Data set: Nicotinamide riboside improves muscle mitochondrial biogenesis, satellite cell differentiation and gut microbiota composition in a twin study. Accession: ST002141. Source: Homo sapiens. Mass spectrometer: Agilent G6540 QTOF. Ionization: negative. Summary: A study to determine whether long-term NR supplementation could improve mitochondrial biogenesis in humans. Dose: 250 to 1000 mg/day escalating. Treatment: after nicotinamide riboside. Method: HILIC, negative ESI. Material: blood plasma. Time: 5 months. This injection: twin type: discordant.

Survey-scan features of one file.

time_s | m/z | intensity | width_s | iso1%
667 | 518.994 | 1.2e3 | 24 | -
667 | 591.001 | 1.1e3 | 9 | -
667 | 426.995 | 1.1e3 | 12 | -
667 | 807.002 | 1.0e3 | 31 | -
667 | 312.991 | 1.0e3 | 7 | -
667 | 321.000 | 9.6e2 | 7 | -
667 | 1041.010 | 8.5e2 | 20 | -
668 | 544.994 | 1.3e3 | 13 | -
668 | 316.992 | 1.3e3 | 15 | -
668 | 292.990 | 1.3e3 | 9 | -
668 | 508.994 | 1.2e3 | 15 | -
668 | 609.000 | 1.1e3 | 19 | -
668 | 627.003 | 1.1e3 | 16 | -
668 | 598.997 | 9.8e2 | 22 | -
668 | 370.999 | 9.5e2 | 5 | -
669 | 416.997 | 1.3e3 | 17 | -
669 | 402.995 | 1.2e3 | 20 | -
669 | 612.998 | 1.1e3 | 31 | -
669 | 284.996 | 1.0e3 | 13 | -
669 | 282.998 | 9.9e2 | 4 | -
669 | 710.996 | 9.5e2 | 4 | -
669 | 859.008 | 9.4e2 | 17 | -
669 | 935.010 | 8.3e2 | 54 | -
669 | 414.994 | 1.2e3 | 9 | -
669 | 520.994 | 1.1e3 | 15 | -
669 | 769.004 | 1.1e3 | 20 | -
669 | 783.001 | 1.1e3 | 31 | -
669 | 667.000 | 9.8e2 | 28 | -
669 | 951.008 | 8.8e2 | 45 | -
670 | 519.000 | 1.3e3 | 7 | -
670 | 670.998 | 1.1e3 | 22 | -
670 | 845.005 | 1.1e3 | 13 | -
670 | 508.989 | 1.1e3 | 7 | -
670 | 767.004 | 1.1e3 | 17 | -
670 | 723.003 | 1.1e3 | 17 | -
670 | 428.999 | 1.0e3 | 4 | -
670 | 749.002 | 1.0e3 | 35 | -
670 | 260.997 | 8.7e2 | 28 | -
670 | 500.992 | 1.3e3 | 17 | -
670 | 713.001 | 1.3e3 | 34 | -
670 | 655.000 | 1.2e3 | 34 | -
670 | 380.993 | 1.2e3 | 31 | -
670 | 659.001 | 1.1e3 | 21 | -
670 | 430.990 | 9.9e2 | 4 | -
670 | 672.999 | 9.6e2 | 24 | -
670 | 781.006 | 8.6e2 | 10 | -
670 | 242.987 | 8.3e2 | 5 | -
671 | 424.995 | 1.3e3 | 11 | -
671 | 464.996 | 1.3e3 | 30 | -
671 | 456.993 | 1.2e3 | 26 | -
671 | 571.004 | 1.1e3 | 9 | -
671 | 485.001 | 1.0e3 | 16 | -
671 | 535.002 | 1.0e3 | 7 | -
671 | 679.009 | 1.0e3 | 10 | -
671 | 606.993 | 8.9e2 | 7 | -
671 | 907.006 | 8.7e2 | 23 | -
671 | 779.005 | 8.4e2 | 9 | -
671 | 985.015 | 8.2e2 | 12 | -
672 | 687.001 | 1.3e3 | 21 | -
672 | 637.000 | 1.2e3 | 37 | -
672 | 370.994 | 1.1e3 | 31 | -
672 | 768.997 | 1.0e3 | 3 | -
672 | 744.996 | 1.0e3 | 13 | -
672 | 831.004 | 9.8e2 | 19 | -
672 | 1015.019 | 8.3e2 | 4 | -
672 | 274.992 | 1.3e3 | 30 | -
672 | 496.992 | 1.3e3 | 16 | -
672 | 527.000 | 1.1e3 | 15 | -
672 | 382.992 | 1.1e3 | 4 | -
672 | 272.997 | 1.1e3 | 10 | -
672 | 759.003 | 1.1e3 | 22 | -
672 | 740.999 | 1.0e3 | 23 | -
672 | 787.001 | 9.8e2 | 33 | -
672 | 722.996 | 9.0e2 | 7 | -
672 | 821.003 | 8.9e2 | 25 | -
673 | 378.995 | 1.3e3 | 24 | -
673 | 334.991 | 1.2e3 | 14 | -
673 | 651.002 | 1.1e3 | 23 | -
673 | 330.990 | 1.1e3 | 9 | -
673 | 406.999 | 1.1e3 | 5 | -
673 | 693.005 | 9.7e2 | 15 | -
673 | 853.003 | 9.5e2 | 11 | -
673 | 841.009 | 9.2e2 | 18 | -
673 | 310.993 | 8.5e2 | 13 | -
673 | 192.990 | 8.2e2 | 16 | -
673 | 797.002 | 1.3e3 | 45 | -
673 | 698.992 | 1.2e3 | 9 | -
673 | 476.996 | 1.2e3 | 16 | -
673 | 731.001 | 1.1e3 | 31 | -
673 | 578.996 | 1.1e3 | 23 | -
673 | 721.008 | 1.0e3 | 20 | -
673 | 398.996 | 1.0e3 | 6 | -
673 | 830.996 | 9.9e2 | 6 | -
673 | 881.003 | 9.0e2 | 19 | -
673 | 715.003 | 8.8e2 | 7 | -
674 | 236.982 | 1.2e3 | 6 | -
674 | 258.998 | 1.2e3 | 7 | -
674 | 372.993 | 1.2e3 | 11 | -
674 | 614.998 | 1.2e3 | 7 | -
674 | 298.996 | 1.1e3 | 29 | -
674 | 364.991 | 1.1e3 | 8 | -
674 | 867.000 | 9.8e2 | 7 | -
674 | 603.005 | 9.7e2 | 8 | -
675 | 360.995 | 1.2e3 | 18 | -
675 | 542.997 | 1.2e3 | 13 | -
675 | 706.998 | 1.2e3 | 19 | -
675 | 336.996 | 1.2e3 | 4 | -
675 | 661.001 | 1.1e3 | 47 | -
675 | 727.003 | 1.1e3 | 28 | -
675 | 903.007 | 8.5e2 | 46 | -
675 | 648.998 | 1.2e3 | 33 | -
675 | 342.991 | 1.1e3 | 8 | -
675 | 709.003 | 1.0e3 | 39 | -
675 | 556.996 | 9.9e2 | 17 | -
676 | 641.001 | 1.3e3 | 37 | -
676 | 600.998 | 1.2e3 | 28 | -
676 | 638.999 | 1.2e3 | 74 | -
676 | 477.000 | 1.2e3 | 6 | -
676 | 617.005 | 1.1e3 | 7 | -
676 | 250.991 | 1.0e3 | 7 | -
676 | 895.002 | 9.5e2 | 41 | -
676 | 849.003 | 8.4e2 | 21 | -
676 | 842.995 | 8.2e2 | 7 | -
676 | 677.003 | 1.2e3 | 26 | -
676 | 644.997 | 1.0e3 | 9 | -
676 | 745.007 | 9.9e2 | 5 | -
676 | 290.999 | 8.6e2 | 6 | -
676 | 272.994 | 8.6e2 | 6 | -
676 | 286.992 | 8.4e2 | 6 | -
676 | 945.008 | 8.4e2 | 40 | -
677 | 579.004 | 1.2e3 | 4 | -
677 | 679.000 | 1.2e3 | 35 | -
677 | 446.991 | 1.1e3 | 35 | -
677 | 334.990 | 1.1e3 | 12 | -
677 | 312.992 | 1.1e3 | 14 | -
677 | 757.001 | 1.0e3 | 9 | -
677 | 302.987 | 1.0e3 | 13 | -
677 | 955.008 | 1.0e3 | 37 | -
677 | 835.006 | 9.4e2 | 22 | -
677 | 811.017 | 9.2e2 | 6 | -
677 | 861.001 | 8.8e2 | 18 | -
678 | 336.990 | 1.3e3 | 23 | -
678 | 490.991 | 1.3e3 | 9 | -
678 | 230.986 | 1.1e3 | 6 | -
678 | 779.002 | 1.1e3 | 43 | -
678 | 240.989 | 1.0e3 | 13 | -
678 | 823.000 | 9.7e2 | 40 | -
678 | 893.004 | 9.5e2 | 28 | -
678 | 930.998 | 8.3e2 | 13 | -
678 | 424.990 | 1.3e3 | 13 | -
678 | 292.992 | 9.4e2 | 5 | -
678 | 851.007 | 9.3e2 | 13 | -
678 | 905.006 | 8.6e2 | 35 | -
679 | 771.005 | 1.1e3 | 38 | -
679 | 672.995 | 1.0e3 | 10 | -
679 | 859.006 | 1.0e3 | 10 | -
679 | 909.009 | 8.3e2 | 39 | -
680 | 341.000 | 1.3e3 | 6 | -
680 | 497.002 | 1.1e3 | 11 | -
680 | 669.001 | 1.1e3 | 50 | -
680 | 404.993 | 1.1e3 | 8 | -
680 | 887.006 | 9.1e2 | 53 | -
680 | 330.979 | 8.8e2 | 5 | -
680 | 551.003 | 1.1e3 | 5 | -
680 | 420.998 | 1.1e3 | 8 | -
680 | 793.003 | 1.0e3 | 39 | -
680 | 811.003 | 1.0e3 | 24 | -
680 | 288.993 | 1.0e3 | 21 | -
680 | 723.003 | 9.0e2 | 4 | -
680 | 869.003 | 8.8e2 | 31 | -
681 | 699.002 | 1.2e3 | 64 | -
681 | 259.001 | 1.1e3 | 7 | -
681 | 809.004 | 1.0e3 | 52 | -
681 | 684.995 | 9.9e2 | 13 | -
681 | 841.003 | 9.5e2 | 22 | -
681 | 726.995 | 8.8e2 | 6 | -
681 | 502.996 | 1.3e3 | 60 | -
681 | 595.001 | 1.3e3 | 6 | -
681 | 482.999 | 1.1e3 | 2 | -
681 | 518.996 | 1.1e3 | 12 | -
681 | 316.990 | 1.1e3 | 17 | -
681 | 919.010 | 9.5e2 | 29 | -
681 | 328.991 | 9.2e2 | 10 | -
681 | 901.000 | 8.7e2 | 5 | -
682 | 346.995 | 1.2e3 | 15 | -
682 | 735.003 | 1.1e3 | 61 | -
682 | 278.990 | 1.1e3 | 11 | -
682 | 362.996 | 1.0e3 | 7 | -
682 | 832.999 | 9.6e2 | 10 | 53
682 | 270.999 | 8.9e2 | 11 | -
683 | 354.992 | 1.2e3 | 17 | -
683 | 524.999 | 1.2e3 | 6 | -
683 | 785.003 | 9.9e2 | 48 | -
683 | 216.992 | 8.6e2 | 9 | -
683 | 847.000 | 8.3e2 | 6 | -
683 | 402.997 | 1.3e3 | 8 | -
683 | 580.993 | 1.3e3 | 12 | -
683 | 478.997 | 1.2e3 | 44 | -
683 | 578.995 | 1.0e3 | 4 | -
683 | 741.005 | 9.2e2 | 10 | -
